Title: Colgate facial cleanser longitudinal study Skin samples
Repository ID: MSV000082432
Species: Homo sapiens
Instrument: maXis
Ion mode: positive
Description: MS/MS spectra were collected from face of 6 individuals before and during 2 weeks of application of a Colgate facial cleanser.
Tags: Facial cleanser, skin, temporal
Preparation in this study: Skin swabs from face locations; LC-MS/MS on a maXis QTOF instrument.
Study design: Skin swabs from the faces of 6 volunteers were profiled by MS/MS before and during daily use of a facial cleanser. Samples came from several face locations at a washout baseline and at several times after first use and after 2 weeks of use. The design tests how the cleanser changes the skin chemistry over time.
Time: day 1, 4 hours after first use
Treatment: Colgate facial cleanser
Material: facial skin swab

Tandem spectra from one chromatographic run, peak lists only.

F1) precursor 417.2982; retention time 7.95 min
strong (>30%): 253.218 417.298
medium (5-30%): 119.089 133.085 149.024 149.064 173.130 191.114 317.179 339.289 344.194 399.323 415.185 415.207

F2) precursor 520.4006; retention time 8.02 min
strong (>30%): 520.397
medium (5-30%): 81.072 159.125 169.083 191.177 198.154 229.212 243.225 272.190 328.148 441.354 477.434 479.270 500.374

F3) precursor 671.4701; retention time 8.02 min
strong (>30%): 671.471
medium (5-30%): 162.968 201.110 225.076 237.170 253.144 265.110 363.279 401.105 417.306 525.271 669.414 669.454 669.609

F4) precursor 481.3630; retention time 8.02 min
strong (>30%): 481.358
medium (5-30%): 85.101 104.069 133.107 198.084 209.087 219.207 223.128 239.148 289.182 435.384 464.407 479.279 479.352

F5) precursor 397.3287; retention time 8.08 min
strong (>30%): 379.322 397.326
medium (5-30%): 76.037 101.068 123.084 143.109 237.217 239.224 253.106 255.230 380.316 395.321
weak (<5%): 87.052 155.142

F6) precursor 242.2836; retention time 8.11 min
strong (>30%): 242.286
medium (5-30%): 97.100 197.195 218.252 234.213
weak (<5%): 200.200

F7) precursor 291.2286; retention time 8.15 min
strong (>30%): 291.232
medium (5-30%): 133.097 185.134 247.109 247.127 271.238 273.188 289.117 289.138

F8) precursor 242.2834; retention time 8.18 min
strong (>30%): 242.284
medium (5-30%): 153.090

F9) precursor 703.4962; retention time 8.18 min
strong (>30%): 703.488
medium (5-30%): 87.039 141.162 207.101 221.129 337.304 376.253 377.237 387.169 419.259 447.956 601.491 700.482 701.491

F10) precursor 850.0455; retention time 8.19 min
strong (>30%): 807.998 850.044
medium (5-30%): 227.932 248.925 256.962 319.925 431.958 455.261 563.965 675.978 695.999 809.026 847.566 848.506

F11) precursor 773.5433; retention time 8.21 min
strong (>30%): 773.539
weak (<5%): 95.052 133.088 167.116 302.703 337.109 407.309 445.329 455.257 519.291 736.047 769.511 771.520 771.565

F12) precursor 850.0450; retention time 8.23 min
strong (>30%): 808.003 850.039
medium (5-30%): 196.986 236.958 320.915 425.297 440.007 464.360 543.951 563.965 583.974 655.976 675.988 809.011

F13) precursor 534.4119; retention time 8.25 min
strong (>30%): 255.229 281.297 282.278 299.302 534.412
medium (5-30%): 97.104 111.117 139.074 195.061 209.103 224.102 263.088 279.222 405.403

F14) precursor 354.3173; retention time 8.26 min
strong (>30%): 331.304 354.319
medium (5-30%): 99.115 141.111 167.072 227.092 230.140 241.216 281.100 283.254 293.204 294.296 313.289 319.219

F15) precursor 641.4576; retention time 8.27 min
strong (>30%): 641.458
weak (<5%): 101.057 171.079 181.081 202.047 241.104 275.266 281.128 311.296 312.174 328.204 625.487 638.432 639.425

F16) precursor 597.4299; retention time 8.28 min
strong (>30%): 597.432
medium (5-30%): 89.061 133.083
weak (<5%): 99.046 199.131 249.121 279.187 309.326 403.211 462.764 499.356 594.474 595.428 595.630

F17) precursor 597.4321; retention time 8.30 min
strong (>30%): 597.436
medium (5-30%): 594.591
weak (<5%): 213.169 243.123 281.128 311.155 313.216 501.318 561.413 592.257 594.403 595.326 595.416 595.528

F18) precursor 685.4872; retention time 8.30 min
strong (>30%): 685.484
medium (5-30%): 111.112 115.076 138.054 155.115 172.088 175.139 253.218 271.188 337.234 384.224 682.472 683.463 683.545

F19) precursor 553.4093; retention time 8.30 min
strong (>30%): 553.407
medium (5-30%): 279.159 283.175 296.239 371.106 550.614 551.355 551.422 551.478 551.637
weak (<5%): 172.991 175.129 197.105 551.251

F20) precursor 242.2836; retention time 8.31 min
strong (>30%): 242.284
medium (5-30%): 111.116

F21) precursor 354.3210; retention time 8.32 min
strong (>30%): 327.283 331.303 332.304 337.349
medium (5-30%): 95.083 117.066 126.098 131.090 183.060 199.167 209.075 212.173 284.254 293.281

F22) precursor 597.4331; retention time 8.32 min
strong (>30%): 597.434
medium (5-30%): 108.087 115.091 278.218 595.445
weak (<5%): 99.042 238.219 248.225 267.135 276.267 283.278 307.221 413.347 421.205

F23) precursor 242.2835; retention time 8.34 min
strong (>30%): 242.282
medium (5-30%): 125.096

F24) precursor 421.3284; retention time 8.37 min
strong (>30%): 421.326
medium (5-30%): 85.103 95.085 124.042 168.064 178.058 233.227 269.250 404.358 419.315
weak (<5%): 313.986 339.268 384.326

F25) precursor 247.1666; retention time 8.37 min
strong (>30%): 124.086 247.165
medium (5-30%): 107.059 148.088 165.115 171.117 174.078 206.143
weak (<5%): 125.083 149.086

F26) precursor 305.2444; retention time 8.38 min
strong (>30%): 305.242
medium (5-30%): 83.083 107.070 151.096

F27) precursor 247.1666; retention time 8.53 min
strong (>30%): 124.087 206.137 247.170
medium (5-30%): 137.130 155.102 165.120
weak (<5%): 161.028

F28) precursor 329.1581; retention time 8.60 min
strong (>30%): 329.157
medium (5-30%): 184.059 184.114 200.010 213.074 257.134 293.249 325.934 327.120 327.183 327.245

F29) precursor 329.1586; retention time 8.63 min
strong (>30%): 329.158
medium (5-30%): 95.087 123.037 165.088 183.058 197.112 207.136 224.171 268.277 281.245 293.204 327.153 327.192 327.345

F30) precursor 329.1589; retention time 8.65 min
strong (>30%): 329.157
medium (5-30%): 125.095 137.051 158.966 166.094 183.059 207.135 230.142 272.083 308.922 327.136 327.181 327.209 327.350

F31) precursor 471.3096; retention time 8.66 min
strong (>30%): 471.305
medium (5-30%): 115.079 179.101 181.087 226.223 243.158 258.260 268.147 270.245 279.149 307.148 453.385 469.338 469.384

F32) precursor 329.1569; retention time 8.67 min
strong (>30%): 329.156
medium (5-30%): 107.082 124.088 162.911 195.099 197.079 207.121 225.113 253.211 282.114 286.286 287.290 327.087 327.183

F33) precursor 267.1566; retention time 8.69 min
strong (>30%): 267.154
medium (5-30%): 171.113 209.126 251.202
weak (<5%): 191.080

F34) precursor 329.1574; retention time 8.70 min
strong (>30%): 329.156
medium (5-30%): 162.905 191.179 211.142 251.196 271.227 276.277 284.145 287.133 291.195 293.239 313.163 327.211 327.257

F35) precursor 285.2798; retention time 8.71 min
strong (>30%): 285.282
medium (5-30%): 139.114 183.074 185.119 199.170 211.091 221.193 222.192 229.129 229.215 237.219 240.227 243.226 257.247

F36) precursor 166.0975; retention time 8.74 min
strong (>30%): 166.097
medium (5-30%): 165.115 165.173 166.135

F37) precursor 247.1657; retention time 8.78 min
strong (>30%): 124.086 247.170
medium (5-30%): 124.896 206.045 229.196 230.132

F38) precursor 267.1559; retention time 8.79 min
strong (>30%): 141.099 189.132 209.114 221.235 231.127 231.211 250.251 265.126

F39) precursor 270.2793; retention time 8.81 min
strong (>30%): 270.276
medium (5-30%): 109.064 112.113 149.135 205.197 233.155 252.056
weak (<5%): 183.107 223.209

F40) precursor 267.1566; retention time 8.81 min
strong (>30%): 267.154
medium (5-30%): 85.098 95.086 189.129 229.188

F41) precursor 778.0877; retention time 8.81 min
strong (>30%): 693.989 736.049 778.093
medium (5-30%): 255.150 313.198 317.937 337.948 360.249 449.950 541.965 561.973 695.001 737.034 775.552

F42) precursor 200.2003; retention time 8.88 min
strong (>30%): 200.199
medium (5-30%): 181.087

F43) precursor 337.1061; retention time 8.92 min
strong (>30%): 337.107
medium (5-30%): 107.086 109.104 123.124 128.103 165.093 169.086 189.174 193.131 238.215 277.215 321.317 335.113 335.159

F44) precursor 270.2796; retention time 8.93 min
strong (>30%): 109.072 115.073 163.108 175.113 185.118 193.119 205.158 213.145 217.158 223.176 235.160 252.162

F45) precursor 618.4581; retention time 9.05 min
strong (>30%): 115.111 117.091 173.153 175.131 233.176
medium (5-30%): 101.095 115.074 174.157 176.134 231.195 291.218 349.262 407.294 408.297

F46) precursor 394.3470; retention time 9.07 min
strong (>30%): 394.350
medium (5-30%): 115.075 167.144 177.119 181.119 183.143 209.030 215.168 239.146 319.213 323.255 333.292 359.264 376.287

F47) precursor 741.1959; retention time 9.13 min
strong (>30%): 299.061 503.107
medium (5-30%): 117.093 175.132 233.175 239.095 300.060 355.066 357.075 359.033 429.084 430.106 431.085 504.111

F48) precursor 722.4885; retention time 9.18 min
strong (>30%): 383.140 439.202 495.259 496.275 551.326 607.397 663.452 664.454
medium (5-30%): 141.165 327.085 440.205 608.394 609.407 665.466

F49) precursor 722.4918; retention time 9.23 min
strong (>30%): 327.077 439.202 495.267 551.328 607.388 663.451 664.458
medium (5-30%): 383.141 440.206 496.267 552.330 608.393 665.462
weak (<5%): 251.048

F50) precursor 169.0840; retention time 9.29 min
strong (>30%): 169.087
medium (5-30%): 109.067

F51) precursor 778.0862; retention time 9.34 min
strong (>30%): 693.993 736.041 778.085
medium (5-30%): 114.091 117.090 175.130 233.179 246.921 283.266 317.935 449.959 561.964 694.991 737.043

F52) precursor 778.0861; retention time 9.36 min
strong (>30%): 693.989 736.034 778.086
medium (5-30%): 117.090 175.131 248.921 267.230 317.934 337.943 429.951 449.967 561.980 694.999 775.572

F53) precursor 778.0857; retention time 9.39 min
strong (>30%): 693.994 736.037 778.087
medium (5-30%): 175.132 233.170 255.231 269.243 561.966 579.990 694.993 737.046
weak (<5%): 157.122 290.210 449.962

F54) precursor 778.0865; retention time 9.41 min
strong (>30%): 693.990 736.037 778.086
medium (5-30%): 117.090 175.132 561.970 694.987
weak (<5%): 87.049 227.201 317.936 337.939 449.949 469.957 737.034

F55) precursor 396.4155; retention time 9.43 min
strong (>30%): 396.419
medium (5-30%): 199.077 201.165 274.170 277.181 282.140 299.166 323.163 341.240 377.267 379.243
weak (<5%): 109.103 177.119 225.090

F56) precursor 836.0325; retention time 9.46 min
strong (>30%): 117.090 281.250 309.277 836.040
medium (5-30%): 89.059 175.131 204.156 227.203 253.217 261.162 264.240 319.934 807.993 833.636

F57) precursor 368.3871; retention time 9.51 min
strong (>30%): 123.080 368.388
medium (5-30%): 147.114 179.003 200.194 201.166 205.155 218.206 307.147 349.262 351.260 355.065
weak (<5%): 238.142

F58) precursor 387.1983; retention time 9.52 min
strong (>30%): 95.086 387.198
medium (5-30%): 167.140 187.114 223.137 250.993 255.113 319.201 325.236 333.246 341.188 350.346 385.210 385.239

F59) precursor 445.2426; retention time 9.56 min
strong (>30%): 445.241
medium (5-30%): 153.056 183.205 197.112 207.035 212.103 220.972 226.112 273.156 304.260 350.155 399.241 400.243 443.335

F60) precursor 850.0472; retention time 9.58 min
strong (>30%): 808.000 850.048
medium (5-30%): 115.109 117.090 173.152 175.135 233.176 543.952 675.978 808.996
weak (<5%): 87.043 228.908 231.193 299.930

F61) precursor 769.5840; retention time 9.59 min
strong (>30%): 769.575
medium (5-30%): 117.090 175.130 183.116 191.167 195.145 203.123 279.179 346.109 767.576 767.654
weak (<5%): 233.169 273.244 767.496

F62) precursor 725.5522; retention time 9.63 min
strong (>30%): 725.555
medium (5-30%): 87.044 115.111 173.157 177.108 214.137 249.107 439.216 495.264 663.454 664.452 722.595 722.625 723.549

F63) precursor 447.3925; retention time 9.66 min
strong (>30%): 445.252
medium (5-30%): 82.990 85.100 124.085 141.166 149.024 183.211 269.183 331.192 342.198 385.246 420.369 429.253 445.325

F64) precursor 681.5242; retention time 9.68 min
strong (>30%): 681.522
medium (5-30%): 97.068 233.174 597.946 625.391 679.441
weak (<5%): 99.046 141.161 175.131 273.242 375.212 417.303 678.401 679.512

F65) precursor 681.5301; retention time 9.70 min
strong (>30%): 681.528
medium (5-30%): 101.060 513.275 597.941 625.384 678.398
weak (<5%): 175.130 278.208 323.176 338.905 395.203 435.210 455.297 679.470

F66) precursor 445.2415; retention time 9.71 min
strong (>30%): 443.296 445.237
medium (5-30%): 99.079 113.132 149.048 225.037 255.130 291.196 353.223 381.248 387.241 429.091 430.064 443.180

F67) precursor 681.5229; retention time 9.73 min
strong (>30%): 681.524
medium (5-30%): 117.092 128.148 175.132 177.109 289.162 311.326 422.438 485.923 597.967 625.371 636.021 660.664 678.404

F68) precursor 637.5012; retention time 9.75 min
strong (>30%): 637.506
medium (5-30%): 112.035 115.076 132.071 171.104 250.248 253.202 265.139 299.259 333.171 361.294 409.438 618.627 635.506

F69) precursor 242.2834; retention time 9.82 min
strong (>30%): 242.281
medium (5-30%): 163.145
weak (<5%): 198.175 210.118

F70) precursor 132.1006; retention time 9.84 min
strong (>30%): 132.103
medium (5-30%): 121.967

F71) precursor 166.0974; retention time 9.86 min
strong (>30%): 166.098
medium (5-30%): 165.115 166.133

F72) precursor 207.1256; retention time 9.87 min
strong (>30%): 165.115 165.134 207.125
medium (5-30%): 123.065 166.095 167.033 167.094

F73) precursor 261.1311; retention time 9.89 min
strong (>30%): 261.133
medium (5-30%): 243.028

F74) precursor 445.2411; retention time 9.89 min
strong (>30%): 445.241
medium (5-30%): 101.068 121.096 133.077 171.135 235.122 256.121 261.049 266.171 341.218 359.168 411.048 442.482 443.371

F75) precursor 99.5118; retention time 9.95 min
strong (>30%): 97.009 98.009
medium (5-30%): 97.094

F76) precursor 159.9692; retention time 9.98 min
strong (>30%): 97.970 113.962 131.974 159.968
medium (5-30%): 97.988 108.958 132.004 133.976 135.968 141.955 142.951 149.990 157.969

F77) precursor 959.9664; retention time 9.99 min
strong (>30%): 959.964
medium (5-30%): 958.015
weak (<5%): 119.082 123.078 237.159 241.131 289.123 365.805 418.258 493.034 512.780 625.876 699.641 953.196

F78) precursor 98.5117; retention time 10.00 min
strong (>30%): 87.004 96.011
medium (5-30%): 90.968 95.942 95.984
weak (<5%): 81.932 89.067

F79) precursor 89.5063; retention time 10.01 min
strong (>30%): 87.004
medium (5-30%): 77.997
weak (<5%): 77.945 82.998 84.086
